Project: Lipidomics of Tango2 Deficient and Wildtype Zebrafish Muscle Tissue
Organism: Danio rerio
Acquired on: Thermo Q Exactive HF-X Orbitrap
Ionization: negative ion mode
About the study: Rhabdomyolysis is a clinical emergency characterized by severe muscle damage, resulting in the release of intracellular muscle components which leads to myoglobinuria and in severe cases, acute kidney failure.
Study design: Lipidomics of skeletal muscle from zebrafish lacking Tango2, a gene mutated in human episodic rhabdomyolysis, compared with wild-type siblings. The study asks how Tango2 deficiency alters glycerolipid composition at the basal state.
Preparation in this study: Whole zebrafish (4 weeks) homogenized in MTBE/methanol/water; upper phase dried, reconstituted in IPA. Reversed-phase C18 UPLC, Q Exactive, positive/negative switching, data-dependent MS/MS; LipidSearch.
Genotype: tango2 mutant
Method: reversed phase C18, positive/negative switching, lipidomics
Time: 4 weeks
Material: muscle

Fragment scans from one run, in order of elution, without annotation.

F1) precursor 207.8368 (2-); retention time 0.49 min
mass	219.328	207.837	163.986	163.847	162.982	162.839	159.860	157.863	127.869	125.872
Rel. Int.	0.013	0.056	0.025	0.385	0.017	0.404	0.240	0.130	1.000	0.521

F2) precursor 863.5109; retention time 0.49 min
mass	529.713	476.920	442.249	435.021	311.002	213.015
Rel. Int.	0.463	0.483	0.422	0.548	0.412	1.000

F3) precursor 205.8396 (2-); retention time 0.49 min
mass	205.840	162.982	161.849	160.842	157.863	125.872	123.877
Rel. Int.	0.036	0.023	0.260	0.289	0.253	1.000	0.022

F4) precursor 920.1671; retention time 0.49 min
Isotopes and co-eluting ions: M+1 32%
mass	752.852	702.081	557.505	418.082	393.008
Rel. Int.	0.745	1.000	0.775	0.682	0.715

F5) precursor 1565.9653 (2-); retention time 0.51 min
mass	709.249	455.207	358.278	143.867
Rel. Int.	1.000	0.267	0.294	0.286

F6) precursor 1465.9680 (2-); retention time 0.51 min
mass	1290.344	709.377	709.165	458.500	364.407	226.852	154.794	154.468	148.535	101.371
Rel. Int.	1.000	0.887	0.961	0.750	0.893	0.863	0.771	0.805	0.767	0.760

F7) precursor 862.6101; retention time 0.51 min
mass	844.075	213.015	171.222
Rel. Int.	0.429	1.000	0.372

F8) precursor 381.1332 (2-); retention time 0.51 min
mass	381.134	340.986	298.216	240.066	218.903	218.878	208.076	154.053	96.959	60.570
Rel. Int.	1.000	0.081	0.036	0.128	0.143	0.048	0.114	0.114	0.038	0.039

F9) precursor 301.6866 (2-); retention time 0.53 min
mass	265.886	264.882	263.890	262.882	248.868	223.839	221.843	215.113	165.361	60.901
Rel. Int.	0.455	0.095	0.670	0.148	0.146	0.082	0.258	1.000	0.076	0.186

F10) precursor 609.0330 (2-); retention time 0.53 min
mass	609.032	301.655	246.915	215.149	215.119	215.083	215.057	123.833	60.919	55.666
Rel. Int.	1.000	0.089	0.049	0.053	0.320	0.144	0.057	0.043	0.043	0.044

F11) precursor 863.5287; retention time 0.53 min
mass	780.339	230.831	219.076	219.051	213.014	101.123
Rel. Int.	0.368	0.398	1.000	0.580	0.614	0.295

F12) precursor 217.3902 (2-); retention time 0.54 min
mass	219.065	181.897	172.993	172.867	159.860	145.026	128.878	127.869	125.872	124.891
Rel. Int.	0.028	0.051	0.076	0.039	0.258	0.040	0.066	1.000	0.041	0.021

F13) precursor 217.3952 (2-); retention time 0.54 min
mass	219.060	181.897	172.993	172.867	159.860	145.027	128.877	127.869	125.873	124.890
Rel. Int.	0.028	0.049	0.076	0.039	0.271	0.046	0.083	1.000	0.040	0.027

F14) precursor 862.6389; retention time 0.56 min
mass	217.528	217.503	213.014	140.701	113.677	111.881	104.468	86.233	73.363	60.622
Rel. Int.	1.000	0.347	0.364	0.180	0.192	0.159	0.167	0.188	0.177	0.365

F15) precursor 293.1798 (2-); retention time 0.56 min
mass	301.711	301.643	293.180	272.997	252.991	217.532	217.499	103.919	96.959	60.918
Rel. Int.	0.023	0.025	1.000	0.016	0.026	0.029	0.053	0.018	0.474	0.018

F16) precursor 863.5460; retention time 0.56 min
mass	822.527	304.829	298.202	219.102	213.016
Rel. Int.	0.202	0.221	0.209	1.000	0.445

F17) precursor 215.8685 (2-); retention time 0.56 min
mass	218.060	170.871	157.863	126.881	125.872	122.893
Rel. Int.	0.020	0.038	0.287	0.073	1.000	0.020

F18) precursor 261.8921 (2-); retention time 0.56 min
mass	279.858	261.893	246.869	242.919	228.903	223.840	220.854	219.845	218.063	210.893
Rel. Int.	0.138	0.620	0.408	0.243	0.249	0.538	0.101	1.000	0.104	0.104

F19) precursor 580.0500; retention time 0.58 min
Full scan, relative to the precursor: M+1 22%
mass	580.050	560.042	559.036	471.032	367.036	221.963	218.958	218.932	170.005	107.845
Rel. Int.	1.000	0.017	0.015	0.012	0.103	0.008	0.024	0.014	0.009	0.009

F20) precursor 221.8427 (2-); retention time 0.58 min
mass	239.854	221.843	204.884	203.831	202.887	186.873	184.876	176.837	162.839	123.901
Rel. Int.	0.006	1.000	0.011	0.020	0.009	0.009	0.006	0.023	0.041	0.008

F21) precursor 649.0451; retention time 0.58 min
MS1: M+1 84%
mass	649.046	629.037	580.045	521.022	435.023	367.018	347.013	218.155	218.129	213.013
Rel. Int.	1.000	0.037	0.026	0.020	0.172	0.032	0.026	0.029	0.060	0.026

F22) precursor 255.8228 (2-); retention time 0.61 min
mass	255.822	219.846	217.849	201.835
Rel. Int.	0.019	1.000	0.017	0.010

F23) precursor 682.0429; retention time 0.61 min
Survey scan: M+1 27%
mass	682.045	650.054	563.245	463.526	453.033	239.011	213.014	143.011	102.873	71.085
Rel. Int.	0.451	0.071	0.041	0.041	1.000	0.064	0.360	0.227	0.042	0.045

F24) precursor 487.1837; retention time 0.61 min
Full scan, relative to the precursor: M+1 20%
mass	487.184	326.328	259.107	173.058	87.904	85.040	73.040	63.920	60.920	60.917
Rel. Int.	0.519	0.040	1.000	0.080	0.047	0.074	0.832	0.041	0.046	0.104

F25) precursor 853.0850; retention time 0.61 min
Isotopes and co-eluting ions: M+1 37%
mass	853.097	702.131	559.917	213.014	172.113	60.918	60.915
Rel. Int.	1.000	0.309	0.224	0.266	0.202	0.496	0.267

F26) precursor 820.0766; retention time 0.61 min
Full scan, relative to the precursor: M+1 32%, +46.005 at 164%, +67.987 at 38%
mass	820.078	702.189	229.030	109.853	60.916	60.912
Rel. Int.	1.000	0.321	0.143	0.134	0.229	0.314

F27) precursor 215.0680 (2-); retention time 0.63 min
mass	219.137	195.006	194.987	186.898	170.870	166.992	157.863	126.881	125.872	122.893
Rel. Int.	0.022	0.013	0.026	0.033	0.041	0.022	0.295	0.077	1.000	0.062

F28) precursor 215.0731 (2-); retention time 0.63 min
mass	219.137	215.070	194.987	186.897	170.871	166.992	157.863	126.880	125.872	122.893
Rel. Int.	0.015	0.011	0.028	0.053	0.033	0.021	0.263	0.066	1.000	0.066

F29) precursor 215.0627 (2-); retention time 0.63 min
mass	195.006	194.988	186.897	170.870	166.992	159.042	157.863	126.880	125.872	122.893
Rel. Int.	0.015	0.040	0.075	0.035	0.017	0.017	0.275	0.065	1.000	0.081

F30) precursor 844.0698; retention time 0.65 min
mass	540.824	496.845	215.992	147.073	96.107
Rel. Int.	0.107	0.089	1.000	0.077	0.086

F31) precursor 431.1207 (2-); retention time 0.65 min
mass	431.117	411.007	390.997	231.075	231.010	215.957	199.037	173.058	143.050	60.735
Rel. Int.	0.181	0.149	0.067	1.000	0.068	0.303	0.685	0.416	0.051	0.072

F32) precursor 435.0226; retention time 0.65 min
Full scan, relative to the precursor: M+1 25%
mass	435.023	415.019	395.006	367.017	347.011	327.006	316.799	284.829	219.033	219.007
Rel. Int.	1.000	0.029	0.006	0.007	0.021	0.024	0.006	0.006	0.017	0.012

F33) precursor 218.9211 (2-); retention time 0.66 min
mass	202.886	201.835	198.982	184.876	174.990	161.857	160.841	129.866	128.870	127.870
Rel. Int.	0.213	0.457	0.350	0.218	0.841	0.300	0.673	1.000	0.377	0.406

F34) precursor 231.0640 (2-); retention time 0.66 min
mass	231.064	218.699	184.950	175.942	167.067	159.042	156.955	140.960	132.867	127.870
Rel. Int.	1.000	0.110	0.766	0.117	0.244	0.378	0.160	0.153	0.328	0.217

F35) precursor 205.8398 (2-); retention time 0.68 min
mass	219.331	205.840	162.983	161.849	160.842	157.863	125.872	123.877	118.992
Rel. Int.	0.015	0.038	0.021	0.304	0.294	0.288	1.000	0.020	0.010

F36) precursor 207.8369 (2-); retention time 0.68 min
mass	219.028	207.837	163.986	163.846	162.982	162.839	159.860	157.862	127.869	125.872
Rel. Int.	0.015	0.055	0.031	0.434	0.018	0.407	0.250	0.125	1.000	0.537

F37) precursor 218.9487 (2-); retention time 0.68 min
mass	202.887	201.835	198.982	184.876	174.990	161.856	160.842	129.867	128.870	127.869
Rel. Int.	0.254	0.720	0.421	0.297	0.742	0.369	0.943	1.000	0.344	0.494

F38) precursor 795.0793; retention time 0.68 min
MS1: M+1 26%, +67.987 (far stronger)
mass	795.075	722.273	546.464	218.778	218.753	126.958
Rel. Int.	1.000	0.339	0.319	0.507	0.853	0.267

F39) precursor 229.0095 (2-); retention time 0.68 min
mass	229.010	218.745	209.003	204.885	202.887	182.954	181.897	157.863	125.873	80.916
Rel. Int.	1.000	0.038	0.023	0.034	0.037	0.032	0.125	0.031	0.110	0.343

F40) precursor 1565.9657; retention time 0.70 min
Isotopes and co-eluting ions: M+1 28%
mass	1405.937	1001.320	949.593	498.501	303.339	215.269	115.545
Rel. Int.	0.094	0.095	0.085	0.077	0.079	1.000	0.077

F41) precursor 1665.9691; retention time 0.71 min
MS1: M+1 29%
mass	311.149	282.122	218.897	200.543
Rel. Int.	0.183	0.209	1.000	0.184

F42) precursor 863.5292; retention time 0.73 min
mass	435.025	301.666	218.708	218.684	213.015	128.257	87.152	81.220	62.581	60.576
Rel. Int.	0.376	0.385	0.568	1.000	0.895	0.362	0.356	0.349	0.381	0.716

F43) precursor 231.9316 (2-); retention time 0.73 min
mass	187.942	186.934	181.897	175.942	159.860	143.951	127.870	115.920	100.933	99.925
Rel. Int.	0.418	0.249	0.508	0.491	0.260	0.275	1.000	0.224	0.171	0.353

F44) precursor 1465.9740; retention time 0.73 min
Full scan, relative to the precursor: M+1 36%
mass	1285.666	1187.233	216.433	126.654	117.703
Rel. Int.	0.109	0.134	1.000	0.097	0.095

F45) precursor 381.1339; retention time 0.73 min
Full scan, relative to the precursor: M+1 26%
mass	381.135	360.993	340.990	321.942	296.323	240.066	208.075	170.853	154.053	96.959
Rel. Int.	1.000	0.056	0.050	0.029	0.032	0.126	0.109	0.032	0.083	0.099

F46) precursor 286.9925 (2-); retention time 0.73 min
mass	305.003	286.993	266.985	247.002	236.995	217.623	217.597	73.040	60.615	59.024
Rel. Int.	0.039	1.000	0.152	0.037	0.032	0.091	0.064	0.031	0.055	0.038

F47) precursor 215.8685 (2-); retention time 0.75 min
mass	217.509	215.868	170.870	157.863	126.880	125.872	122.893	61.987
Rel. Int.	0.019	0.011	0.040	0.293	0.081	1.000	0.020	0.010

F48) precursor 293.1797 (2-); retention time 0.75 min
mass	301.713	301.648	293.180	252.988	217.522	217.488	164.835	162.839	96.959	60.916
Rel. Int.	0.017	0.019	1.000	0.019	0.045	0.026	0.026	0.017	0.495	0.018

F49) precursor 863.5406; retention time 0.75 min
mass	477.036	435.025	274.037	213.014	171.043	168.188	146.985	68.091
Rel. Int.	0.361	0.428	0.344	1.000	0.402	0.362	0.288	0.314

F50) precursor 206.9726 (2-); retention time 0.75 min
mass	206.972	163.847	162.982	162.838	159.860	157.863	127.870	125.872	118.992	75.002
Rel. Int.	0.263	0.258	1.000	0.245	0.161	0.084	0.604	0.352	0.509	0.057

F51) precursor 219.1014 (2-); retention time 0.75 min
mass	202.887	201.879	201.835	184.876	174.990	161.857	160.842	129.867	128.870	127.869
Rel. Int.	0.252	0.318	0.668	0.196	0.483	0.286	0.606	1.000	0.208	0.267

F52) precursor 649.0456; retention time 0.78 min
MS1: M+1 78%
mass	649.047	629.044	580.045	435.023	434.029	387.026	301.704	215.210	215.183	213.015
Rel. Int.	1.000	0.028	0.024	0.185	0.018	0.021	0.028	0.126	0.069	0.034

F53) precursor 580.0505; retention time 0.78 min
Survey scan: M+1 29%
mass	580.051	560.048	559.035	535.828	491.043	471.024	367.036	218.152	218.126	129.928
Rel. Int.	1.000	0.023	0.025	0.006	0.015	0.007	0.077	0.013	0.026	0.007

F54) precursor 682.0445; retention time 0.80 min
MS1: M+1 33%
mass	682.043	650.055	454.039	453.033	239.011	213.014	143.011
Rel. Int.	0.563	0.107	0.051	1.000	0.048	0.367	0.177

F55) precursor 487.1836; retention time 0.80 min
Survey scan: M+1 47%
mass	487.184	400.756	259.107	182.868	173.058	121.017	85.040	73.040	60.917	51.048
Rel. Int.	0.684	0.037	1.000	0.042	0.112	0.044	0.048	0.768	0.105	0.038

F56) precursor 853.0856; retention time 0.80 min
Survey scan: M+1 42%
mass	853.084	782.014	391.516	218.177	135.689	81.118	79.867	60.593
Rel. Int.	0.951	0.180	0.194	1.000	0.196	0.172	0.161	0.269

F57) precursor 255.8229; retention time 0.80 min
mass	255.823	219.846	217.850	201.835
Rel. Int.	0.016	1.000	0.019	0.024

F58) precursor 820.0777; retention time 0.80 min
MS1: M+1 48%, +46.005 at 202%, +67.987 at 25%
mass	820.078	702.223	399.866	342.780	233.126	149.995	66.962	60.913
Rel. Int.	1.000	0.316	0.186	0.150	0.146	0.143	0.137	0.477

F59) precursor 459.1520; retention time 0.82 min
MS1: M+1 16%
mass	459.152	390.293	370.995	343.323	325.734	245.091	219.130	188.080	160.841	142.163
Rel. Int.	0.274	0.019	0.022	0.022	0.023	1.000	0.090	0.018	0.031	0.018

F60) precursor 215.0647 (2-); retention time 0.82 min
mass	219.129	197.118	194.987	186.898	170.870	166.992	157.863	126.880	125.872	122.894
Rel. Int.	0.036	0.021	0.036	0.055	0.039	0.024	0.293	0.069	1.000	0.078

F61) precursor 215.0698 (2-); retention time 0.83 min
mass	219.112	194.987	186.898	170.871	166.992	159.042	157.862	126.880	125.872	122.894
Rel. Int.	0.011	0.033	0.039	0.043	0.017	0.012	0.265	0.072	1.000	0.060

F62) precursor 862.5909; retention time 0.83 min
mass	702.296	213.015	181.065	117.091	80.938	60.915	60.912
Rel. Int.	0.775	0.819	0.402	0.419	0.502	1.000	0.613

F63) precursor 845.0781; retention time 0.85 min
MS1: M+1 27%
mass	845.075	769.807	230.897	216.001	215.976	100.849
Rel. Int.	0.356	0.163	0.137	1.000	0.413	0.173

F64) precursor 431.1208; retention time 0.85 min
mass	411.004	390.999	231.075	231.009	215.979	215.954	199.038	173.058	171.055	143.050
Rel. Int.	0.133	0.050	1.000	0.052	0.060	0.293	0.693	0.449	0.066	0.064

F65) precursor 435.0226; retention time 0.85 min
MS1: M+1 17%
mass	435.023	415.015	367.024	347.011	327.005	301.710	215.989	215.958	215.924	175.843
Rel. Int.	1.000	0.018	0.008	0.028	0.023	0.010	0.006	0.033	0.012	0.006

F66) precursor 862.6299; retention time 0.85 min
mass	614.253	331.174	293.311	219.084	213.014	165.185
Rel. Int.	0.349	0.320	0.315	1.000	0.521	0.305

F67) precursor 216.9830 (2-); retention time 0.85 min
mass	216.987	172.992	172.867	159.859	145.027	128.877	127.870	126.873	125.873	61.987
Rel. Int.	0.350	0.177	0.040	0.262	0.099	0.079	1.000	0.072	0.092	0.044

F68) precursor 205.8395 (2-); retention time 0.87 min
mass	223.840	219.027	205.839	162.983	161.850	160.842	157.863	125.872	123.877	118.992
Rel. Int.	0.010	0.012	0.036	0.031	0.282	0.282	0.268	1.000	0.020	0.017

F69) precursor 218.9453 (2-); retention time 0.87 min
mass	201.879	201.834	198.982	184.876	174.989	161.856	160.842	129.867	128.870	127.869
Rel. Int.	0.247	0.832	0.306	0.259	0.926	0.309	1.000	0.982	0.356	0.320

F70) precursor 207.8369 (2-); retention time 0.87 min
mass	219.026	207.837	163.986	163.847	162.982	162.839	159.860	157.863	127.870	125.873
Rel. Int.	0.021	0.051	0.029	0.401	0.018	0.427	0.255	0.139	1.000	0.528

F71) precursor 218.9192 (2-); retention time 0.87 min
mass	202.887	201.879	201.835	198.982	174.990	161.857	160.842	129.867	128.870	127.869
Rel. Int.	0.254	0.251	0.477	0.260	0.791	0.235	0.738	1.000	0.255	0.404

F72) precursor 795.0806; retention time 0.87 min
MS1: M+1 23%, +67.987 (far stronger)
mass	795.076	701.598	402.693	332.354	316.994	282.048	216.840	121.153	87.120	60.915
Rel. Int.	1.000	0.343	0.217	0.244	0.225	0.250	0.233	0.275	0.226	0.383

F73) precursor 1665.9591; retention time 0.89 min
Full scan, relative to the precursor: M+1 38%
mass	710.933	590.111	301.656	129.730
Rel. Int.	0.556	0.249	1.000	0.272

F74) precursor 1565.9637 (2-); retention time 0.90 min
mass	965.009	710.813	702.411	644.121	610.200	301.711	154.629	123.889
Rel. Int.	0.294	0.356	0.353	0.323	0.312	1.000	0.336	0.273

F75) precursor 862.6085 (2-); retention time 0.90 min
mass	551.101	347.010	219.050	213.014	189.173	182.272	143.138	124.589	101.762	60.565
Rel. Int.	0.225	0.255	1.000	0.608	0.204	0.186	0.223	0.193	0.185	0.402

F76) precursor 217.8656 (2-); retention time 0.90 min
mass	181.897	172.868	159.860	145.026	128.877	127.869	125.872
Rel. Int.	0.055	0.040	0.268	0.013	0.077	1.000	0.014

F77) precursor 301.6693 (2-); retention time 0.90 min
mass	265.887	263.891	262.881	248.866	234.875	223.839	221.842	217.382	65.501	60.628
Rel. Int.	0.588	1.000	0.282	0.199	0.159	0.244	0.591	0.991	0.156	0.223

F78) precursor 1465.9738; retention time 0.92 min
mass	1405.153	1305.998	724.122	409.372	301.703	150.164
Rel. Int.	0.684	0.795	0.794	0.683	1.000	0.620

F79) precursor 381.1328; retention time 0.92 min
mass	381.134	361.002	340.987	320.989	313.170	240.066	215.259	208.076	154.053	96.959
Rel. Int.	1.000	0.037	0.058	0.037	0.034	0.107	0.175	0.119	0.134	0.086

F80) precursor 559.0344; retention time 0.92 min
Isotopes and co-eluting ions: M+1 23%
mass	559.036	539.029	366.306	144.848
Rel. Int.	1.000	0.022	0.020	0.018

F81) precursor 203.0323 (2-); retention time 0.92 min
mass	221.843	203.032	166.833	160.046	159.854	159.042	158.846	143.865	123.877	116.995
Rel. Int.	0.033	0.316	0.044	0.023	0.023	1.000	0.020	0.042	0.072	0.019

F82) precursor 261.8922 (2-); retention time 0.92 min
mass	279.858	261.893	246.869	242.919	228.903	224.908	223.839	219.845	218.058	210.893
Rel. Int.	0.119	0.490	0.376	0.198	0.222	0.079	0.368	1.000	0.129	0.119

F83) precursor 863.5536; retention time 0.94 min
mass	452.033	431.480	325.924	315.838	242.852	219.100	217.802	213.015	175.851	148.871
Rel. Int.	0.191	0.224	0.198	0.213	0.183	1.000	0.203	0.288	0.192	0.192

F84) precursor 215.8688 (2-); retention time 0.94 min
mass	218.719	170.871	157.863	126.881	125.872	122.893
Rel. Int.	0.018	0.037	0.271	0.079	1.000	0.014

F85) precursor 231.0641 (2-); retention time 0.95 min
mass	231.064	184.950	181.897	175.941	167.068	159.042	156.955	140.960	132.867	127.870
Rel. Int.	1.000	0.798	0.141	0.110	0.278	0.416	0.188	0.186	0.200	0.256

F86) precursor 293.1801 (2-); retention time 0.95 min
mass	293.180	252.989	219.361	219.337	193.160	164.835	162.838	103.919	96.959	60.554
Rel. Int.	1.000	0.029	0.033	0.028	0.016	0.024	0.019	0.023	0.488	0.018

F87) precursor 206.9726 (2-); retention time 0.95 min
mass	206.972	163.846	162.982	162.838	159.860	157.862	127.870	125.872	118.992	75.002
Rel. Int.	0.248	0.253	1.000	0.228	0.154	0.103	0.625	0.338	0.453	0.054

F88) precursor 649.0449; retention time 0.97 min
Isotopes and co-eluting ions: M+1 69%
mass	649.045	629.038	580.054	435.023	387.029	367.017	347.012	215.214	215.189	213.013
Rel. Int.	1.000	0.047	0.019	0.210	0.020	0.027	0.024	0.036	0.156	0.019

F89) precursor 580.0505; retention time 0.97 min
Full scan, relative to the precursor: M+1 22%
mass	580.050	560.042	559.032	511.043	491.045	367.036	215.211	215.175	215.146	60.916
Rel. Int.	1.000	0.018	0.024	0.010	0.013	0.094	0.027	0.062	0.012	0.012

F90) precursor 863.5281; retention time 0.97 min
mass	821.263	663.138	250.196	218.137	213.015	63.920
Rel. Int.	0.167	0.158	0.150	1.000	0.337	0.133

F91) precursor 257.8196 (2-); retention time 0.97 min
mass	257.818	221.843	219.846	218.125	203.832
Rel. Int.	0.024	1.000	0.467	0.027	0.018

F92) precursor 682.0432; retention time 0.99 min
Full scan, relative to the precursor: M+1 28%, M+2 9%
mass	682.044	650.049	453.033	435.350	429.270	239.011	229.009	213.014	143.011	60.918
Rel. Int.	0.436	0.058	1.000	0.040	0.046	0.049	0.069	0.391	0.227	0.100

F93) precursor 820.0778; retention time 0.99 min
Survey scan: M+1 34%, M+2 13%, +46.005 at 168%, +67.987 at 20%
mass	820.077	305.974	218.176	155.828	154.179	118.039
Rel. Int.	1.000	0.125	0.758	0.143	0.144	0.156

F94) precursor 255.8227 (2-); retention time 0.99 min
mass	255.823	219.845	217.850	215.624	215.598	201.835
Rel. Int.	0.018	1.000	0.016	0.018	0.013	0.023

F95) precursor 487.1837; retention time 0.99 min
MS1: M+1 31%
mass	487.184	428.971	313.122	259.107	202.853	173.058	85.040	73.040	60.916
Rel. Int.	0.687	0.040	0.041	1.000	0.035	0.105	0.067	0.721	0.079

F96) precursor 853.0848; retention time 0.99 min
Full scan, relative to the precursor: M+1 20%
mass	853.089	710.820	701.781	581.072	73.987	60.916	60.913
Rel. Int.	1.000	0.209	0.287	0.195	0.173	0.294	0.365

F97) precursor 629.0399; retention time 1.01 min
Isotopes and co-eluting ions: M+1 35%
mass	629.040	521.018	330.379	289.305	215.789	182.171	86.078	80.085
Rel. Int.	1.000	0.013	0.010	0.010	0.121	0.010	0.009	0.011

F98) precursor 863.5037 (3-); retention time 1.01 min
mass	2371.405	580.052	435.020	301.658	219.029
Rel. Int.	0.310	0.316	0.455	0.359	1.000

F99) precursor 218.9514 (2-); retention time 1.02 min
mass	202.887	201.834	198.981	174.990	161.857	160.842	129.867	128.870	127.869	61.987
Rel. Int.	0.276	0.715	0.386	1.000	0.316	0.909	0.979	0.421	0.443	0.279

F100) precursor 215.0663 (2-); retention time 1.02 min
mass	219.123	215.069	194.987	186.897	170.870	166.993	157.863	126.880	125.872	122.893
Rel. Int.	0.021	0.019	0.033	0.040	0.041	0.026	0.284	0.065	1.000	0.057
